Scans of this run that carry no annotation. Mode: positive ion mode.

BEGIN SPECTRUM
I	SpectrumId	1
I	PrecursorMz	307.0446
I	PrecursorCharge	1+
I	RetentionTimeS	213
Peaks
289.9383|999
289.1378|952
247.0399|287
261.9709|153
271.3217|145
265.8928|118
148.9114|105
219.0500|91
263.0334|65
259.2492|59
167.0727|52
274.9334|51
231.1105|49
181.2341|49
END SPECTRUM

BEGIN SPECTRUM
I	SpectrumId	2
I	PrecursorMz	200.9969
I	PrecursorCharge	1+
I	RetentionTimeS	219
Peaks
159.9701|999
177.9806|318
157.0270|206
118.9674|176
142.0036|110
100.9568|93
133.9909|88
159.0063|83
115.9804|79
160.0130|58
111.0440|53
136.9541|44
113.0596|41
185.0329|33
END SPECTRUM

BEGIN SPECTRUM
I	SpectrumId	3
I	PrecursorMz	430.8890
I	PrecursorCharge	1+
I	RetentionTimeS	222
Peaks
320.8795|999
318.8866|465
342.9696|124
341.9764|120
208.8862|97
385.2361|48
341.0371|39
210.8662|36
END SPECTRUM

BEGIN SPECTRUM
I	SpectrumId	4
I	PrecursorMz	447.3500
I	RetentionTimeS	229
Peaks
431.1645|999
289.0405|646
141.0547|528
430.2961|242
307.2285|190
99.1322|105
429.2639|85
148.9311|73
438.3051|46
311.2421|31
415.3397|30
END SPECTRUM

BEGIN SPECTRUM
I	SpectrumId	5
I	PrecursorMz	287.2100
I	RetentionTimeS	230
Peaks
177.0448|999
255.1666|853
269.2105|295
270.2101|203
155.1035|100
259.1854|60
178.2175|53
222.9060|50
225.1019|44
227.1326|41
224.2317|34
END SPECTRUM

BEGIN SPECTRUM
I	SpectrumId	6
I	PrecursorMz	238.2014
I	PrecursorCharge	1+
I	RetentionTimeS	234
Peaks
221.1283|999
116.9681|576
206.0817|391
196.0394|346
117.9710|285
221.1662|173
193.1432|148
195.0350|147
146.0599|142
220.2150|130
221.9497|108
158.9992|106
175.8742|94
175.8825|90
END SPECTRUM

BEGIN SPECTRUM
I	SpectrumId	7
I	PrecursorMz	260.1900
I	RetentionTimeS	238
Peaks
201.0742|999
243.2684|417
85.0741|416
242.1997|380
99.1361|127
215.2470|69
155.1777|60
106.0436|47
160.0037|47
170.8472|33
229.9448|32
END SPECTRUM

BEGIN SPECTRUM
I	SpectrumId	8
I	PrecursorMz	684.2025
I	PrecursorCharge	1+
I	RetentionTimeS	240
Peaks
359.0288|999
341.0182|685
355.0701|618
221.0843|372
225.0433|336
149.0450|299
429.0894|282
285.0101|197
299.0618|174
239.0948|153
281.0514|130
400.9842|117
167.0556|81
418.9947|78
END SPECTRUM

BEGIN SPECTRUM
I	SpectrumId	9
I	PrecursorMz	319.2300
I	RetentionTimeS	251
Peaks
187.1443|999
319.2347|447
116.0708|125
END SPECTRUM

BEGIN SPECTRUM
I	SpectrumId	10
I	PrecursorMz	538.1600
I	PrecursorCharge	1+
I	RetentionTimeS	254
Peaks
149.0450|999
301.0593|986
299.0621|901
417.0351|782
283.0487|743
281.0517|643
300.0624|380
346.9742|292
151.0415|242
282.0515|216
167.0551|188
361.0261|160
416.0374|156
223.0648|133
END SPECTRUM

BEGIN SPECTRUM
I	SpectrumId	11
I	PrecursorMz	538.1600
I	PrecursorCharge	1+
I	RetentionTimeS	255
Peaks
521.0743|999
505.1062|357
283.0219|102
281.0003|95
282.0390|55
END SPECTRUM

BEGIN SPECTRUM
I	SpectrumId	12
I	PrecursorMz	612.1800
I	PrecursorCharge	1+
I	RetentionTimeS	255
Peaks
357.0674|999
355.0699|563
221.0844|311
356.0710|304
285.0094|228
149.0449|208
287.0067|180
239.0955|154
299.0626|147
402.9799|131
223.0802|127
301.0583|124
281.0503|113
286.0099|101
END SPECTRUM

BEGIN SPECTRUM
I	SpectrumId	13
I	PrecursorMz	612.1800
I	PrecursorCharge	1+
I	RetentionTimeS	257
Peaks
357.0812|999
355.0793|595
356.1043|282
579.2740|112
595.2881|93
221.2190|70
281.1495|65
373.1281|55
594.5330|34
371.2946|31
357.8617|31
END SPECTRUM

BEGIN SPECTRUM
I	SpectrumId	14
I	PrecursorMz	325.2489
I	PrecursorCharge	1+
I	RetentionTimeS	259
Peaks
290.1935|999
308.2348|728
307.2334|400
272.1870|245
273.1800|198
291.1859|153
255.2127|72
262.2210|40
END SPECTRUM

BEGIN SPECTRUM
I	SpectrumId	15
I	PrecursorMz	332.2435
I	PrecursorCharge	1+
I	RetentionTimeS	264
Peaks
274.2006|999
315.1369|778
273.2119|576
145.0756|493
255.1177|371
256.2088|349
85.0594|326
316.1726|223
288.1483|214
153.1058|111
85.9976|106
154.0732|89
219.2225|79
270.2087|74
END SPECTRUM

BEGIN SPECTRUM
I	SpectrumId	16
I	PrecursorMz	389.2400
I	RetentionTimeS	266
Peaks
288.2171|999
243.1643|138
199.2003|137
357.2632|128
314.2709|86
185.1506|66
344.3921|63
371.2676|46
347.2491|45
372.2291|33
END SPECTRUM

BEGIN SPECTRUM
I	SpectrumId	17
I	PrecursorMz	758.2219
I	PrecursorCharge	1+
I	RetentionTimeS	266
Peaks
299.0617|999
149.0450|790
359.0280|668
281.0509|664
341.0179|477
225.0425|336
221.0845|327
344.9771|315
239.0945|295
285.0089|279
355.0698|232
167.0563|186
184.0735|168
415.0361|161
END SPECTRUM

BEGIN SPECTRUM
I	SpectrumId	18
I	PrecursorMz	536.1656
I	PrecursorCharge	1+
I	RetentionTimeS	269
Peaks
299.0620|999
281.0514|716
149.0450|524
415.0370|409
344.9764|233
359.0288|149
167.0554|113
221.0844|112
223.0634|94
341.0181|91
239.0950|67
326.9661|46
225.0433|39
END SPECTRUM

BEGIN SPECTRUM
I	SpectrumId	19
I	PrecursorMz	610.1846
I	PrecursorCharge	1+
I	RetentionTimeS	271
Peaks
355.0701|999
285.0099|306
221.0844|263
299.0619|195
149.0449|163
281.0513|143
239.0950|134
400.9852|109
415.0365|100
418.9944|68
344.9771|54
167.0552|34
266.9990|30
END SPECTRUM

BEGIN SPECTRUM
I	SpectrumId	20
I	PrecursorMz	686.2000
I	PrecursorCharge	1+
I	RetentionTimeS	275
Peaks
431.0526|999
429.1247|430
430.0381|288
357.0496|153
355.0839|149
340.9773|134
343.0432|92
356.1650|58
371.1156|57
668.4935|41
342.0526|39
653.3517|39
281.0558|37
431.9200|35
END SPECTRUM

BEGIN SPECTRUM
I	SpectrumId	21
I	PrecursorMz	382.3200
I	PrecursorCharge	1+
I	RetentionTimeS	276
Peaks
103.1426|999
364.2311|738
337.3025|621
365.2704|409
175.0344|390
319.1850|274
336.3239|226
338.1866|153
347.2344|143
308.1789|132
350.3193|108
215.0939|98
340.3739|96
252.2407|96
END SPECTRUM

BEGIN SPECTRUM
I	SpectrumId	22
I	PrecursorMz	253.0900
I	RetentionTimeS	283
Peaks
235.1378|999
197.0835|183
217.2461|164
207.2659|143
195.0557|107
155.1427|66
236.1147|64
183.0718|64
193.1586|60
137.0935|52
175.1050|50
225.0793|50
109.0208|50
211.0032|44
END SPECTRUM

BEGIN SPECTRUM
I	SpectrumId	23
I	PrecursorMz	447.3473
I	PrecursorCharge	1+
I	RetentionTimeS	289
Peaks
289.0234|999
141.0334|764
431.0552|575
307.1332|505
85.0915|191
429.3592|169
402.2647|141
430.3038|115
384.2038|90
148.9847|59
415.1709|54
349.1867|39
393.3450|36
END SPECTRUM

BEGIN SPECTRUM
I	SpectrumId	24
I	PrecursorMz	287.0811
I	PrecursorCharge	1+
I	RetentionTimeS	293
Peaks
176.9877|999
269.1205|433
270.2148|197
229.0227|88
204.9381|71
255.1027|70
251.2556|66
224.9900|64
227.0962|54
245.1474|52
143.9013|46
259.1347|42
231.1125|39
189.1860|32
END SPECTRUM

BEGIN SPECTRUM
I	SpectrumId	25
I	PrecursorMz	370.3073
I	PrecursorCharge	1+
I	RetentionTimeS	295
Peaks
325.2235|999
329.0197|684
353.2362|618
352.2207|551
328.1129|268
307.1932|267
207.1209|212
195.0732|190
311.1284|174
355.0718|172
327.0080|138
338.1528|123
289.1970|121
317.2828|90
END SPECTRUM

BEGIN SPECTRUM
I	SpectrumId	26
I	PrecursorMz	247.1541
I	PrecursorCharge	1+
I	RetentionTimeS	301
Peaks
203.0321|999
119.0596|537
201.0159|535
124.0872|504
229.1183|477
204.9344|431
91.0541|412
215.1181|353
143.9994|350
102.0729|347
190.1656|333
227.9187|327
151.0703|309
209.2426|307
END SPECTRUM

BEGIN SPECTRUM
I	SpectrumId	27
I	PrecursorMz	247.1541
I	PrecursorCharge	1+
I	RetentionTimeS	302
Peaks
229.2008|999
215.1530|284
177.1566|252
113.0673|242
238.1182|239
124.0998|190
219.1542|168
205.0239|155
185.1562|154
230.1982|145
203.0888|136
204.1100|129
107.9987|96
146.9874|82
END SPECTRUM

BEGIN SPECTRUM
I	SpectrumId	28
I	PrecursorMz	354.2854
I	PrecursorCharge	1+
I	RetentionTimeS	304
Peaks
103.0457|999
175.0652|779
337.2186|315
336.3408|187
309.2476|155
267.0326|37
291.1993|32
END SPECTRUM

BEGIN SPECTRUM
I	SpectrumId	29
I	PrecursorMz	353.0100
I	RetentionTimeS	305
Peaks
308.1234|999
335.3110|706
307.2188|223
317.2186|196
336.2883|114
321.1982|93
290.1477|82
334.2330|79
122.9805|70
97.0457|64
201.1050|56
295.2972|47
211.1530|47
318.2355|47
END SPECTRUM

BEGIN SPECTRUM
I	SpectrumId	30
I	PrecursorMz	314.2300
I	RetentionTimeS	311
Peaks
255.0793|999
297.2363|400
269.0194|386
296.2512|205
85.0807|154
254.1167|80
153.1905|73
251.1106|66
205.9850|48
283.2161|47
256.0760|44
272.1090|40
282.2136|39
273.0536|36
END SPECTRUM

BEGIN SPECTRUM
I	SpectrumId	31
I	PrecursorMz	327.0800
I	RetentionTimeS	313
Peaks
327.0782|999
98.9842|415
174.9920|151
250.9999|18
233.0353|15
END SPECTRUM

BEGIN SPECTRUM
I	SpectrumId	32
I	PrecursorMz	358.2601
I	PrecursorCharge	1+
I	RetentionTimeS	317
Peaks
155.0436|999
299.1323|692
313.1637|611
137.0345|417
295.0917|256
341.2016|211
145.0460|195
281.1804|185
179.0910|176
161.0980|168
81.0808|166
85.0289|155
95.1246|142
340.1487|130
END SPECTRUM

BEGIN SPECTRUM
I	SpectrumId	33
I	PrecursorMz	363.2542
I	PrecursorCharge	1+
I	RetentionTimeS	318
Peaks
247.0381|999
345.1729|489
99.1056|317
265.1565|185
149.0112|172
346.2403|113
327.2840|97
318.2134|85
300.1131|71
317.1490|69
331.2339|49
291.1948|36
319.3596|34
303.1052|32
END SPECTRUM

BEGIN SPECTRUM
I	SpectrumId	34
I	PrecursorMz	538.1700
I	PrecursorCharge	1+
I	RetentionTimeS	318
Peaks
301.0589|999
149.0449|867
299.0617|853
417.0351|780
283.0483|764
281.0512|677
300.0620|382
346.9736|333
282.0516|278
151.0417|246
167.0555|222
361.0266|157
343.0156|127
416.0348|125
END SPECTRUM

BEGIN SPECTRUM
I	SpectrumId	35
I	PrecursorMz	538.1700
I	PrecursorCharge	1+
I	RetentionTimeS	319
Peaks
521.1451|999
505.0941|378
283.0013|139
280.9914|97
520.1880|95
282.0119|45
END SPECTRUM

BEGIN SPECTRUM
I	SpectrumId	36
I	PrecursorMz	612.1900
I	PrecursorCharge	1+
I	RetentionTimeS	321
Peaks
357.0677|999
285.0097|780
149.0447|607
287.0068|585
221.0839|584
355.0702|542
286.0101|389
356.0704|344
299.0611|320
239.0947|294
402.9818|259
281.0506|230
222.0843|219
301.0597|217
END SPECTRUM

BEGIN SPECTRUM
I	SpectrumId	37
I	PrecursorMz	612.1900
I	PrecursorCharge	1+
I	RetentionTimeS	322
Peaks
357.0771|999
355.0454|391
356.1304|302
579.1514|83
595.3130|64
281.1220|48
221.0636|42
594.4843|39
283.1267|36
223.2033|33
END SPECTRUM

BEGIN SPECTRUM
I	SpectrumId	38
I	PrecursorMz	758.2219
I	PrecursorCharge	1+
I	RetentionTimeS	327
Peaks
299.0622|999
359.0291|706
281.0514|673
149.0451|666
415.0360|451
221.0845|439
341.0174|400
355.0703|372
225.0424|294
184.0736|208
239.0962|201
344.9767|185
167.0554|153
285.0108|120
END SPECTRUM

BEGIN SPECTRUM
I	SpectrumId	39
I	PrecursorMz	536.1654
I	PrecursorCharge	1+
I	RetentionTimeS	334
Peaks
299.0622|999
281.0514|766
149.0450|582
415.0371|447
344.9766|245
359.0289|159
221.0846|133
167.0555|130
223.0635|105
341.0182|87
326.9655|56
239.0948|55
225.0430|38
END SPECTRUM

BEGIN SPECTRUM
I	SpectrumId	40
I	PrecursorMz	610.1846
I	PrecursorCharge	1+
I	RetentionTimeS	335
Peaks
355.0703|999
285.0101|305
221.0846|280
299.0624|199
149.0451|168
239.0951|153
281.0514|144
400.9848|121
415.0379|103
418.9964|65
344.9770|48
266.9990|35
167.0555|34
225.0432|30
END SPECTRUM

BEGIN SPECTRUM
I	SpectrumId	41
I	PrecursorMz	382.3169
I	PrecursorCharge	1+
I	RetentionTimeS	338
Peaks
250.1122|999
103.0757|309
182.0488|138
194.0500|78
161.1328|48
109.1016|48
98.1208|43
323.2826|41
132.1128|40
133.0297|40
356.2342|39
300.9380|39
114.0187|39
106.8729|36
END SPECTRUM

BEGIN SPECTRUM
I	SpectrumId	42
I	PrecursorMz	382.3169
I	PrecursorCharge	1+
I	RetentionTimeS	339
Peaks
103.0208|999
175.0562|575
364.2532|546
337.2154|399
365.2527|288
319.1887|141
347.2246|132
308.2242|118
250.1240|102
322.3958|93
301.3115|42
251.0194|41
295.9922|39
324.2135|39
END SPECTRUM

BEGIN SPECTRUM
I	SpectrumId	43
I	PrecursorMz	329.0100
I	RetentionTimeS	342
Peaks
252.9440|999
250.9602|516
311.2347|145
175.0131|96
284.1652|72
177.0441|67
269.2466|39
312.2444|34
END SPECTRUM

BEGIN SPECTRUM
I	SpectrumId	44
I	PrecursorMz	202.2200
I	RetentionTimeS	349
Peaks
142.0575|999
185.0651|623
161.0244|482
184.1816|290
160.0029|102
161.8677|73
172.1766|73
175.1514|48
170.1631|43
157.0408|42
143.0055|36
125.0944|32
END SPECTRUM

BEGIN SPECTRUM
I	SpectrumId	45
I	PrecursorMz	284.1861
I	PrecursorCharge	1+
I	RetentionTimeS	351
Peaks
239.0653|999
266.1823|369
267.0905|315
248.2790|56
240.0335|56
225.2097|32
224.0913|32
210.1882|30
END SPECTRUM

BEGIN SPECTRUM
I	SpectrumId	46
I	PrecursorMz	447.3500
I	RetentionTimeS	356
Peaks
289.0918|999
431.1312|681
141.0726|662
307.2193|298
429.2999|188
85.0714|161
99.1157|151
430.2171|100
402.2004|89
384.3835|72
411.3405|65
366.2659|50
431.8010|39
END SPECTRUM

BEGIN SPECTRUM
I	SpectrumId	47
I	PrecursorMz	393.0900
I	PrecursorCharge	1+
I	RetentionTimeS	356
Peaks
337.0240|999
393.0866|773
155.0103|161
239.0469|49
163.0155|43
175.0157|33
151.0153|31
END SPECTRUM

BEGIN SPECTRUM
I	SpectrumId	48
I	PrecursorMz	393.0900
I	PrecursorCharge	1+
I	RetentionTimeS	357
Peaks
337.0192|999
375.1957|380
154.9403|306
333.1427|94
281.1588|76
376.2176|69
348.1946|67
374.2918|66
151.0500|58
351.1955|45
148.9503|42
239.1868|41
149.8759|39
327.1082|37
END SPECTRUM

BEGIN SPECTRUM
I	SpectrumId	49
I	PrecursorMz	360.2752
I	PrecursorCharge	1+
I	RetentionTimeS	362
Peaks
301.1571|999
283.1662|538
144.9566|387
85.0232|324
315.1144|245
181.1545|179
163.0850|156
297.1655|146
199.2214|132
342.2082|108
302.2599|60
343.2217|58
103.0168|51
300.0665|48
END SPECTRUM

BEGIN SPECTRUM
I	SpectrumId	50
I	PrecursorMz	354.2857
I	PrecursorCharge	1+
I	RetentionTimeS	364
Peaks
103.0232|999
175.0219|837
337.2135|445
336.3302|91
309.1982|52
END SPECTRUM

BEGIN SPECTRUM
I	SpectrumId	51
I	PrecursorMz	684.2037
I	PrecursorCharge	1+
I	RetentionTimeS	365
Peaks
359.0287|999
341.0180|594
355.0702|553
429.0885|385
221.0845|347
225.0428|309
149.0449|300
285.0098|226
239.0948|180
299.0621|171
281.0512|119
400.9850|119
167.0550|71
474.9985|48
END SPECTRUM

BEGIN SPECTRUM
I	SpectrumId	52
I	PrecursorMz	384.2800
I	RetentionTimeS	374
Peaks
163.0776|999
103.0315|967
337.1898|844
339.1020|737
175.0399|663
366.3199|575
367.2081|455
205.1454|447
85.0513|381
307.2256|373
181.1055|356
187.1723|332
325.1797|317
321.1380|283
END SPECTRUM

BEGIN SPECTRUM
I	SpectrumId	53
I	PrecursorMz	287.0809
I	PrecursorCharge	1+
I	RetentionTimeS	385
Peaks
177.0069|999
269.1212|249
270.1521|247
227.1010|138
205.0507|63
245.1808|51
241.0988|49
185.1100|41
END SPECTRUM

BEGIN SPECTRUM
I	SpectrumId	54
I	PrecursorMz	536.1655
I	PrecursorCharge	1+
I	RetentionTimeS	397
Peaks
299.0620|999
281.0514|723
149.0450|548
415.0370|407
344.9765|219
359.0288|153
167.0555|131
221.0843|111
341.0183|92
223.0635|87
239.0945|62
326.9659|52
225.0431|37
147.0655|36
END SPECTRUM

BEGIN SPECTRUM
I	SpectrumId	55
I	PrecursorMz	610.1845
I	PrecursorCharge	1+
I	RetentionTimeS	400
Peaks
355.0699|999
285.0098|393
221.0843|304
299.0619|231
149.0449|203
281.0514|171
239.0948|154
400.9846|126
415.0363|94
418.9955|73
344.9764|62
266.9991|51
167.0553|47
225.0429|33
END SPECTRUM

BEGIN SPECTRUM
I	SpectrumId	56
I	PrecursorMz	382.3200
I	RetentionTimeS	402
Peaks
103.0756|999
382.3200|198
330.2519|67
92.1110|62
121.9891|54
END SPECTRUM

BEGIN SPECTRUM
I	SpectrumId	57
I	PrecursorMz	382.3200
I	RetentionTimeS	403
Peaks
103.0588|999
364.2300|593
174.9662|497
337.2319|445
365.2018|348
347.2629|173
319.2637|162
350.2265|87
323.0125|50
222.1288|48
321.2049|46
339.0691|43
339.6916|41
329.3700|39
END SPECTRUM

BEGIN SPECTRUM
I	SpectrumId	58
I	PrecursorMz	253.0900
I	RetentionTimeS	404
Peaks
235.1266|999
217.1618|293
211.0807|228
195.0516|222
207.1933|109
193.1801|107
236.0196|67
169.1362|63
175.0808|58
150.9985|53
177.0049|52
211.9744|52
225.2057|45
197.1010|41
END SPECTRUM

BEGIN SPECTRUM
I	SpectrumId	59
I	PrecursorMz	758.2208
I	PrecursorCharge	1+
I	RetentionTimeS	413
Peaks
299.0619|999
149.0449|749
281.0512|706
359.0293|661
415.0371|559
341.0181|512
221.0845|389
225.0429|348
355.0711|345
344.9768|222
184.0733|208
285.0104|202
239.0953|196
429.0897|137
END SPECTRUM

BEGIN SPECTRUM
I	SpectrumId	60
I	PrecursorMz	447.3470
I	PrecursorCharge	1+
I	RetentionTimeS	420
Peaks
289.0580|999
431.0969|861
141.0307|519
307.2303|301
429.3035|197
99.1131|141
430.2897|86
402.2457|85
384.1205|71
389.2774|55
149.0051|53
411.3482|45
366.6569|36
401.2917|30
END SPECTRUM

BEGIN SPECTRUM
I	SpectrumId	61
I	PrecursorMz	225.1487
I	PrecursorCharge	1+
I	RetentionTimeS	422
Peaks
207.1975|999
189.2331|156
165.1446|127
151.1426|122
197.2406|85
109.0853|78
125.0984|78
208.1506|75
166.1271|75
155.1447|74
133.0459|61
111.0898|52
169.1272|48
137.1317|41
END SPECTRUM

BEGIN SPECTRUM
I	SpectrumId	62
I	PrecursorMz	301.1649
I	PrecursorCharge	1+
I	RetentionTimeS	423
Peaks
240.2320|999
296.8092|95
278.7997|94
283.2050|86
277.8030|55
283.0786|54
295.8164|37
185.1346|31
END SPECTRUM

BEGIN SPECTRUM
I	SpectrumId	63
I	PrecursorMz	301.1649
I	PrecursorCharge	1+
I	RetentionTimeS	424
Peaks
240.1782|999
283.1315|777
259.9365|310
284.1843|305
241.0551|258
256.1571|211
255.2052|185
259.2555|173
149.1880|87
201.1708|74
257.0153|66
213.1549|58
243.0433|56
245.0395|55
END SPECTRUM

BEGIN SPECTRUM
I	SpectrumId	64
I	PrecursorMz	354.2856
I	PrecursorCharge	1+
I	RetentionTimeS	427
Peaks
103.0481|999
175.0656|738
337.2467|308
309.2095|37
END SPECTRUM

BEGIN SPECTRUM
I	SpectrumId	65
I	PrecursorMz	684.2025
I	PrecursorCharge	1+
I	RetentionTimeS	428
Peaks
359.0287|999
341.0180|594
355.0697|559
221.0842|345
149.0449|280
225.0432|264
429.0886|253
285.0100|205
299.0622|163
239.0951|143
281.0515|112
400.9840|94
223.0639|61
418.9971|57
END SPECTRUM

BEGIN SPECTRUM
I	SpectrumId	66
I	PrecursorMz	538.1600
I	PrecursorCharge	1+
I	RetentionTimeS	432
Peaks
301.0591|999
299.0618|841
149.0450|807
417.0353|701
283.0485|648
281.0515|578
300.0623|404
346.9748|331
282.0519|270
167.0551|231
361.0266|209
151.0415|187
221.0845|166
344.9759|147
END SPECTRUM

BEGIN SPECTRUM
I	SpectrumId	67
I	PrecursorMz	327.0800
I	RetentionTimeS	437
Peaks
327.0788|999
98.9844|229
174.9923|74
250.9998|13
233.0362|12
251.0457|7
END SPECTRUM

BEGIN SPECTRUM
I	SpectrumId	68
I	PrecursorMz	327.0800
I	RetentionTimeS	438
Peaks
250.9664|999
175.0514|128
309.2730|119
253.2409|41
267.2748|36
END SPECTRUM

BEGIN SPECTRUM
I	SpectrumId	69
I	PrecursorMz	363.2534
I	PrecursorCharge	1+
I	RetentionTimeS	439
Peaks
246.9965|999
345.2239|383
265.0569|215
148.9636|213
346.2243|76
303.0893|54
319.1227|52
245.7886|49
327.3297|44
289.0983|44
280.9659|32
333.0392|31
END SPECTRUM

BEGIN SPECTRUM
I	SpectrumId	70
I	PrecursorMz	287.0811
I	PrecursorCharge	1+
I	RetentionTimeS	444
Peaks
177.0689|999
269.2238|512
270.1583|230
227.0300|186
205.2348|182
223.0031|67
173.1283|64
159.1741|64
242.2242|55
195.0941|49
259.2653|48
241.2103|47
209.0989|45
252.3147|44
END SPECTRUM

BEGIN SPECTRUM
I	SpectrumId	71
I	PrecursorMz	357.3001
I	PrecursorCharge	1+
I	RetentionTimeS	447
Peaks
245.0574|999
339.1212|410
115.1003|399
132.9782|296
227.0725|237
312.2232|129
297.0649|122
301.2007|113
340.1806|81
299.0479|71
294.2206|69
316.2084|57
280.9865|51
321.2898|42
END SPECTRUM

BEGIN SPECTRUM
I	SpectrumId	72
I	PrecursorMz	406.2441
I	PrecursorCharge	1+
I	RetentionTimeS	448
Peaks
361.1887|999
388.3488|988
343.2655|739
276.2078|725
325.3383|295
389.3705|234
157.0047|233
346.1685|218
371.3558|201
329.2078|152
171.1814|130
139.0310|125
125.0698|114
219.2627|109
END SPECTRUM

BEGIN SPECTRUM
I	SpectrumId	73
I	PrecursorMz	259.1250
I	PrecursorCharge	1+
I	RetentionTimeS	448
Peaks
259.1250|999
203.0619|855
235.8964|112
236.8789|107
254.8897|63
217.8853|49
241.1586|46
185.0516|46
216.9105|35
234.9002|33
117.9599|31
198.8989|28
END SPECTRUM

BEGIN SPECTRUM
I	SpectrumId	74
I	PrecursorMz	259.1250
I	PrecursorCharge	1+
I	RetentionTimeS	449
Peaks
227.2473|999
217.9075|983
241.1784|922
199.0281|307
242.2913|266
201.1004|219
203.2550|184
199.9612|131
109.0632|128
119.0388|123
217.0392|100
197.1676|100
143.1117|95
224.1941|89
END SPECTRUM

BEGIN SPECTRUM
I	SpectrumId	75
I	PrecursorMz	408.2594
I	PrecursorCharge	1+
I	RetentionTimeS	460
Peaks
390.2325|999
363.2320|901
345.1806|685
391.3302|413
349.2103|335
282.2886|240
278.2208|217
99.0626|213
123.0696|173
348.2198|158
334.2564|123
187.0428|115
97.0842|108
361.9946|101
END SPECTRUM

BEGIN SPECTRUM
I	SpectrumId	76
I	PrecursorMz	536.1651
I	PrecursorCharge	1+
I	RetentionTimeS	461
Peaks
299.0619|999
281.0513|754
149.0449|564
415.0368|470
344.9765|245
167.0554|148
359.0287|141
221.0842|127
223.0634|99
341.0180|96
326.9655|63
239.0947|61
225.0427|44
147.0656|35
END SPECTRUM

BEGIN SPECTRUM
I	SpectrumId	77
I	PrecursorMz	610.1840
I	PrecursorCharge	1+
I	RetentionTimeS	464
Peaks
355.0699|999
285.0099|353
221.0841|281
299.0617|210
149.0449|187
281.0514|139
239.0949|136
400.9854|110
415.0378|82
418.9956|70
344.9766|64
266.9993|55
167.0553|43
END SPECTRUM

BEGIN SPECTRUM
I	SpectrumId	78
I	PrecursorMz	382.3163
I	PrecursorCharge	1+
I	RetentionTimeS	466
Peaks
103.0985|999
175.1219|487
364.1881|484
365.2766|348
337.1658|229
322.2356|109
319.3464|107
347.2013|86
346.2294|75
338.0115|49
320.3391|47
231.1008|46
326.3730|36
END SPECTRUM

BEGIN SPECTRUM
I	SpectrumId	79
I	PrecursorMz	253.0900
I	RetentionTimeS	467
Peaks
235.1852|999
211.0707|268
217.1944|245
195.1596|160
197.1994|126
59.0594|87
193.2423|77
236.0276|69
169.0676|67
176.9437|59
179.1499|57
175.0581|47
151.1238|45
135.0337|38
END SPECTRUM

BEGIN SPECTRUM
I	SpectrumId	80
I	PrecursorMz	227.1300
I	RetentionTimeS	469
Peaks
209.1779|999
155.0944|631
191.2175|351
181.1724|113
169.1195|105
167.2164|91
195.1839|86
184.9207|57
113.1515|49
171.1604|48
95.1195|36
169.9366|30
END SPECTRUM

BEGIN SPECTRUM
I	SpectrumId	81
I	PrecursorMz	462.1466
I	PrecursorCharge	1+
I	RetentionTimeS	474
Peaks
445.0814|999
417.0976|105
399.1993|104
444.1951|102
445.7205|49
453.5197|31
END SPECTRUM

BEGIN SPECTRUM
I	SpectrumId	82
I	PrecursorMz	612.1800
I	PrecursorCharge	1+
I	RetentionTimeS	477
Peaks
357.0150|999
355.0775|505
356.0273|314
579.1125|87
556.1589|84
373.1162|66
595.3226|52
567.2906|51
593.5303|46
594.4930|38
281.0247|37
551.6626|33
372.1465|31
END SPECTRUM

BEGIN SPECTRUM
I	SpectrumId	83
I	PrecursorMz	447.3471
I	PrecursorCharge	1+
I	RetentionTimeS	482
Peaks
391.1020|999
289.1506|280
431.0647|228
141.0480|191
307.2160|92
85.0700|58
430.1810|46
429.2841|40
99.1196|35
311.2550|33
END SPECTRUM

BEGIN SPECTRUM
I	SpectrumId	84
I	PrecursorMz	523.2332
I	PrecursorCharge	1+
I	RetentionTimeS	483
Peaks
505.2586|999
504.3128|580
463.2660|330
478.2936|308
465.3425|277
507.9829|253
479.2507|182
477.4630|165
506.0910|161
442.2623|143
426.3411|131
512.1450|128
480.2200|121
424.1108|119
END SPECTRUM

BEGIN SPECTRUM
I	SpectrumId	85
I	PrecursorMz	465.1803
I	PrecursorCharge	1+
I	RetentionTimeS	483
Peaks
331.1306|999
433.1540|892
387.1933|477
377.0917|370
369.1830|139
465.1808|127
409.1171|98
117.0101|77
321.0287|72
181.0260|41
313.1191|35
447.1704|34
259.0120|34
175.0152|32
END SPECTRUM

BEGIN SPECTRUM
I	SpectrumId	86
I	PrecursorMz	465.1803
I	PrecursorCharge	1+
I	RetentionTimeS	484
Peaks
433.1564|999
387.1848|607
409.0754|431
448.1544|92
447.3083|46
331.1631|37
258.9263|36
377.1279|32
END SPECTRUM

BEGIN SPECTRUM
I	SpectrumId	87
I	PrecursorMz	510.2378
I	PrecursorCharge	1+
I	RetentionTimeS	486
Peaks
433.1543|999
387.1938|714
465.1804|675
331.1310|512
377.0919|286
409.1181|263
369.1829|84
184.0733|35
END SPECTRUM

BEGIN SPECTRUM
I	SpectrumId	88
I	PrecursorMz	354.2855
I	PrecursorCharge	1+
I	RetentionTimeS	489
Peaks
103.0529|999
175.0872|742
337.2541|305
309.1783|43
END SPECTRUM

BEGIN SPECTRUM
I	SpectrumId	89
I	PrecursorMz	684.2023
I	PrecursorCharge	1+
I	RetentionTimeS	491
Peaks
359.0288|999
341.0183|613
355.0699|575
221.0841|373
429.0885|345
225.0431|316
149.0450|271
239.0948|227
285.0095|215
299.0628|159
281.0521|137
400.9868|104
167.0557|68
223.0639|60
END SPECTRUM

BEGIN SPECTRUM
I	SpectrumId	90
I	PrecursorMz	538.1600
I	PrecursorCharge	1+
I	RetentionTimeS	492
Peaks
301.0593|999
149.0448|876
299.0617|868
283.0484|772
417.0347|757
281.0515|651
300.0620|439
282.0515|339
346.9740|308
151.0414|208
361.0280|196
167.0553|168
343.0144|122
221.0839|117
END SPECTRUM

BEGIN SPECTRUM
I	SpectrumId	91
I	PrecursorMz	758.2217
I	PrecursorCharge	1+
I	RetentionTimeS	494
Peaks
299.0619|999
149.0447|956
281.0508|843
359.0280|690
344.9756|437
225.0422|423
221.0845|408
285.0092|327
341.0180|323
415.0371|231
239.0944|220
167.0555|199
184.0733|185
355.0701|106
END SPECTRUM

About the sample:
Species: Mus musculus
Mass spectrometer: LTQ Orbitrap Velos
Preparation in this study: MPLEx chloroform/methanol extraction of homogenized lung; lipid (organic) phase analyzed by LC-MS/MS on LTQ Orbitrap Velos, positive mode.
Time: 4 days
Material: lung
Method: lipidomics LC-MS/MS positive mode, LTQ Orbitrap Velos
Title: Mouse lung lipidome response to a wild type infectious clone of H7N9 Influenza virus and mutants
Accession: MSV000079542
